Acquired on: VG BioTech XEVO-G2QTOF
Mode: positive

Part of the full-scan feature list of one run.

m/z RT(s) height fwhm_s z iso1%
199.169 495 1.1e2 4 - -
355.096 495 1.1e2 4 - -
130.047 496 2.4e2 4 - -
224.162 496 1.5e2 3 - -
147.931 496 1.4e2 2 - -
112.521 496 2.4e2 2 - -
139.991 496 2.0e2 3 - -
111.522 496 4.2e2 2 - -
108.024 496 1.1e2 1 - -
90.503 497 2.4e2 2 - -
269.212 497 1.3e2 11 - -
147.935 497 1.4e2 2 - -
131.533 497 1.5e2 8 - -
648.218 497 1.2e2 1 - -
251.196 497 1.1e2 3 - -
227.201 497 1.4e2 7 - -
163.040 498 3.4e2 13 - -
186.983 498 2.2e2 3 - -
149.930 498 1.4e2 6 - -
140.997 498 1.2e2 4 - -
579.264 498 3.1e2 4 - -
449.116 498 1.7e2 2 - -
128.106 498 1.5e2 3 - -
102.034 498 1.6e2 2 - -
182.987 498 1.3e2 1 - -
195.173 498 1.1e2 2 - -
648.206 499 2.9e2 2 - -
186.976 499 1.7e2 5 - -
149.930 499 1.2e2 1 - -
295.229 500 1.9e2 4 - -
251.141 500 2.8e2 3 - -
227.201 500 1.4e2 4 - -
111.115 500 1.2e2 5 - -
176.093 500 1.8e2 5 - -
186.986 500 1.7e2 2 - -
104.108 500 1.1e2 4 - -
188.955 502 1.2e2 3 - -
251.202 502 1.2e2 4 - -
281.251 502 2.0e2 5 - -
355.107 502 1.5e2 1 - -
132.530 502 1.1e2 3 - -
497.307 502 1.7e2 2 - -
185.152 502 1.7e2 3 - -
147.080 502 1.5e2 2 - -
186.957 502 1.2e2 2 - -
368.147 503 2.0e2 1 - -
497.319 503 1.3e2 1 - -
367.148 503 2.5e2 3 - -
171.150 503 1.4e2 7 - -
279.227 503 1.9e2 2 - -
110.017 503 1.9e2 2 - -
251.134 503 1.8e2 6 - -
141.982 503 1.5e2 2 - -
147.930 504 1.8e2 5 - -
355.095 504 1.5e2 2 - -
297.244 504 2.4e2 2 - -
354.274 504 1.8e2 1 - -
149.932 504 1.3e2 3 - -
353.277 504 3.6e2 2 - -
367.150 504 2.0e2 2 - -
160.097 504 1.6e2 2 - -
224.162 505 1.8e2 3 - -
91.505 505 1.5e2 6 - -
188.958 505 2.1e2 3 - -
195.990 505 1.2e2 3 - -
176.087 505 1.3e2 2 - -
131.535 506 1.6e2 1 - -
261.216 506 1.1e2 3 - -
279.232 506 2.6e2 3 - -
156.991 506 1.8e2 7 - -
141.985 506 1.7e2 2 - -
450.116 506 1.5e2 2 - -
147.076 506 1.4e2 3 - -
158.960 507 4.7e2 5 - -
130.053 507 1.7e2 3 - -
281.253 507 1.5e2 2 - -
355.098 507 1.6e2 3 - -
128.105 507 1.3e2 2 - -
297.237 507 3.0e2 1 - -
449.101 507 2.4e2 2 - -
648.218 507 1.7e2 3 - -
91.505 507 2.2e2 1 - -
148.060 508 1.5e2 3 - -
147.071 508 1.2e2 2 - -
149.930 508 1.4e2 6 - -
648.206 508 1.2e2 3 1 67
140.993 508 1.3e2 2 - -
160.097 508 1.5e2 2 - -
139.987 509 3.2e2 3 - -
281.246 509 2.2e2 9 - -
128.107 509 1.8e2 1 - -
131.532 509 1.7e2 1 - -
112.519 509 1.9e2 2 - -
199.171 509 1.2e2 6 - -
169.979 509 1.2e2 3 - -
184.987 510 4.0e2 1 - -
163.039 510 3.4e2 5 - -
151.035 510 1.3e2 6 - -
90.505 510 3.9e2 8 - -
251.141 510 2.9e2 3 - -
139.990 510 2.8e2 3 - -
518.333 511 1.8e2 3 - -
251.132 511 1.6e2 3 - -
186.956 511 1.5e2 7 - -
186.981 512 2.6e2 12 - -
113.017 512 2.4e2 5 - -
91.502 512 2.1e2 3 - -
527.184 512 1.8e2 4 - -
195.994 512 1.7e2 5 - -
165.981 512 1.4e2 3 - -
213.188 512 1.2e2 5 - -
147.078 512 2.0e2 2 - -
130.049 513 3.1e2 8 - -
171.150 513 2.0e2 3 - -
297.243 513 3.6e2 1 - -
147.075 513 1.6e2 3 - -
102.034 513 1.4e2 6 - -
181.121 513 1.2e2 4 - -
564.410 513 1.4e2 1 - -
449.108 514 2.7e2 2 - -
153.126 514 1.6e2 2 - -
335.201 514 1.5e2 2 - -
648.209 514 1.2e2 5 - -
163.040 515 3.3e2 5 - -
110.018 515 2.6e2 1 - -
188.956 515 1.6e2 3 - -
182.961 515 1.4e2 4 - -
91.505 515 2.1e2 6 - -
353.261 515 1.7e2 2 - -
224.164 515 2.2e2 7 - -
297.248 515 1.3e2 3 - -
281.247 516 2.4e2 2 - -
186.984 516 1.5e2 2 - -
101.070 516 1.3e2 4 - -
169.976 516 1.2e2 1 - -
128.109 516 1.6e2 4 - -
512.310 516 1.3e2 3 - -
329.246 516 1.1e2 2 - -
149.929 516 1.6e2 3 - -
141.982 517 1.8e2 4 - -
94.044 517 1.1e2 3 - -
184.986 517 4.7e2 6 - -
163.035 517 3.4e2 1 - -
113.017 517 2.8e2 8 - -
467.243 517 2.7e2 5 - -
353.274 517 2.0e2 1 - -
148.060 517 1.8e2 1 - -
227.196 517 1.7e2 3 - -
140.993 517 1.7e2 1 - -
200.128 517 1.7e2 3 - -
449.095 517 1.5e2 4 - -
188.961 517 1.5e2 3 - -
147.076 517 1.4e2 2 - -
153.123 518 1.2e2 7 - -
505.196 518 1.1e2 5 - -
184.983 518 4.2e2 3 - -
223.989 518 1.9e2 2 - -
131.533 518 1.7e2 5 - -
275.201 518 1.4e2 2 - -
139.990 518 2.4e2 3 - -
139.987 518 2.4e2 2 - -
130.047 518 2.1e2 2 - -
355.101 518 1.6e2 10 - -
186.958 518 1.3e2 3 - -
186.980 519 2.1e2 4 - -
176.094 519 1.7e2 3 - -
279.237 519 1.7e2 2 - -
163.038 519 3.5e2 3 - -
335.197 519 1.5e2 1 - -
293.219 519 1.3e2 1 - -
156.991 519 2.0e2 2 - -
149.929 519 1.9e2 1 - -
90.500 519 1.7e2 5 - -
91.503 519 1.7e2 3 - -
355.092 519 1.6e2 2 - -
223.987 519 1.6e2 1 - -
148.058 520 2.3e2 1 - -
449.106 520 2.2e2 2 - -
190.954 520 1.4e2 3 - -
112.518 520 2.3e2 7 - -
251.137 520 3.9e2 2 - -
297.243 520 3.1e2 1 - -
111.521 521 4.6e2 4 - -
648.222 521 1.8e2 2 - -
147.931 521 1.5e2 4 - -
251.143 521 1.5e2 4 - -
199.167 521 1.1e2 4 - -
227.198 521 1.4e2 3 - -
176.090 523 1.2e2 5 - -
223.985 523 1.7e2 4 - -
158.960 523 3.3e2 6 - -
190.951 523 1.6e2 3 - -
147.076 523 1.5e2 4 - -
94.044 523 1.3e2 4 - -
195.996 523 1.2e2 5 - -
151.035 524 1.2e2 3 - -
355.095 524 1.2e2 1 - -
131.535 524 1.2e2 3 - -
186.956 524 1.2e2 4 - -
142.991 524 1.1e2 1 - -
